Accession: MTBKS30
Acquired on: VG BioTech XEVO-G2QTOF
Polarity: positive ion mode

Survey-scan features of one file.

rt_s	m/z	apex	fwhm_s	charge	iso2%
668	583.434	2.6e2	9	-	-
668	309.224	2.2e2	15	-	-
669	235.179	4.0e2	20	-	-
669	655.293	3.7e2	7	-	-
669	843.485	2.6e2	4	-	-
669	265.245	2.1e2	10	-	-
669	191.960	1.9e2	18	-	-
670	583.447	2.6e2	5	1	-
670	343.234	1.2e2	8	-	-
671	182.984	4.2e2	4	-	-
671	781.515	2.3e2	5	-	-
671	429.242	1.7e2	10	-	-
671	825.532	1.3e2	8	-	-
672	207.157	4.1e2	18	-	-
672	589.248	2.7e2	5	-	-
672	649.420	2.2e2	14	-	-
673	540.450	2.4e2	7	-	-
673	693.452	2.3e2	13	-	-
675	846.494	4.2e2	8	-	-
675	207.160	3.8e2	15	-	-
675	254.154	3.4e2	16	-	-
675	289.139	2.9e2	7	-	-
675	237.148	2.4e2	11	-	-
675	407.260	2.4e2	17	-	-
675	242.285	2.3e2	9	-	-
675	316.198	2.2e2	8	-	-
675	270.284	2.2e2	8	-	-
675	517.354	2.0e2	5	-	-
675	151.094	1.9e2	15	-	-
675	255.158	1.4e2	9	-	-
675	115.085	1.4e2	7	-	-
676	153.138	4.6e2	28	-	-
676	236.143	3.8e2	11	-	-
676	824.549	3.2e2	7	-	-
676	845.460	2.8e2	8	-	-
676	845.495	2.8e2	9	-	-
676	335.203	1.6e2	16	-	-
676	300.201	1.5e2	11	-	-
676	662.393	1.2e2	8	-	-
676	240.160	4.8e2	13	-	-
